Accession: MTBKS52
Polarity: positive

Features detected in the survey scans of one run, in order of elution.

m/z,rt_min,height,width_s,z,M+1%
362.912,17.35,4.3e1,4,-,-
567.536,17.35,3.3e1,11,-,-
584.574,17.35,2.0e1,4,-,-
493.416,17.35,1.1e1,4,-,-
651.613,17.36,2.8e1,8,-,-
702.823,17.36,2.3e1,5,-,-
534.467,17.37,4.2e1,10,-,-
524.486,17.37,4.0e1,6,-,-
690.637,17.37,3.5e1,8,-,-
537.476,17.37,2.9e1,8,-,-
197.974,17.37,1.7e1,10,-,-
720.688,17.37,1.5e1,7,-,-
365.867,17.37,1.3e1,4,-,-
678.650,17.38,3.6e1,5,-,-
631.554,17.38,3.6e1,5,-,-
649.598,17.38,3.5e1,3,-,-
433.302,17.38,2.5e1,6,-,-
170.096,17.38,1.7e1,6,-,-
468.428,17.38,1.6e1,8,-,-
522.471,17.39,4.8e1,16,-,-
579.519,17.39,4.0e1,6,-,-
686.612,17.39,3.4e1,8,-,-
401.915,17.39,3.1e1,3,-,-
556.550,17.39,2.6e1,6,-,-
634.839,17.39,1.8e1,6,-,-
605.533,17.39,3.3e1,12,-,-
645.565,17.39,3.0e1,4,-,-
551.493,17.39,2.5e1,7,-,-
487.329,17.39,2.1e1,3,-,-
629.555,17.39,1.8e1,6,-,-
515.309,17.39,1.2e1,6,-,-
676.631,17.40,4.7e1,8,-,-
560.484,17.40,4.0e1,11,-,-
413.252,17.40,3.9e1,5,-,-
642.549,17.40,3.3e1,7,-,-
656.550,17.40,3.1e1,3,-,-
565.527,17.40,2.7e1,5,-,-
531.370,17.40,2.5e1,4,-,-
518.428,17.40,2.0e1,10,-,-
505.423,17.40,1.5e1,5,-,-
507.445,17.40,1.3e1,4,-,-
563.506,17.41,3.0e1,10,-,-
690.650,17.41,2.9e1,5,-,-
466.412,17.41,1.3e1,3,-,-
543.426,17.41,1.3e1,7,-,-
497.454,17.41,1.2e1,4,-,-
526.497,17.42,4.8e1,12,-,-
616.547,17.42,4.4e1,4,-,-
666.625,17.42,3.2e1,5,-,-
496.459,17.42,2.7e1,5,-,-
679.646,17.42,2.5e1,5,-,-
675.618,17.42,2.4e1,4,-,-
494.438,17.42,2.2e1,5,-,-
542.519,17.42,1.7e1,5,-,-
658.583,17.43,4.4e1,3,-,-
510.468,17.43,3.5e1,9,-,-
399.302,17.43,3.4e1,6,-,-
182.191,17.43,3.2e1,4,-,-
569.548,17.43,2.4e1,11,-,-
754.353,17.44,4.6e1,2,-,-
609.573,17.44,4.4e1,32,-,-
833.401,17.44,3.7e1,3,-,-
688.628,17.44,3.5e1,6,-,-
686.601,17.44,3.4e1,6,-,-
649.606,17.44,3.3e1,3,-,-
186.149,17.44,2.2e1,5,-,-
427.272,17.44,2.1e1,5,-,-
664.631,17.45,4.5e1,9,-,-
621.582,17.45,3.6e1,4,-,-
419.301,17.45,3.1e1,3,-,-
509.465,17.45,1.6e1,4,-,-
862.519,17.45,1.6e1,3,-,-
626.522,17.45,2.2e1,5,-,-
644.565,17.46,4.7e1,10,-,-
672.591,17.46,3.5e1,9,-,-
678.638,17.46,3.5e1,4,-,-
661.603,17.46,3.1e1,8,-,-
701.637,17.46,1.7e1,4,-,-
511.465,17.46,1.7e1,10,-,-
649.592,17.47,3.8e1,3,-,-
597.564,17.47,3.3e1,5,-,-
637.603,17.48,3.2e1,2,-,-
146.981,17.48,3.1e1,5,-,-
498.864,17.48,2.9e1,6,-,-
654.541,17.48,2.5e1,5,-,-
532.443,17.48,2.4e1,5,-,-
478.409,17.48,1.4e1,7,-,-
440.932,17.48,1.1e1,5,-,-
588.513,17.49,4.9e1,6,-,-
730.672,17.49,1.7e1,4,-,-
599.595,17.49,1.1e1,2,-,-
182.187,17.50,3.3e1,4,-,-
666.644,17.50,3.0e1,7,-,-
704.656,17.50,2.7e1,3,-,-
586.497,17.50,2.7e1,5,-,-
498.474,17.50,2.4e1,10,-,-
136.026,17.50,1.3e1,5,-,-
611.600,17.50,3.6e1,4,-,-
675.607,17.50,2.0e1,6,-,-
452.391,17.50,9.2e0,6,-,-
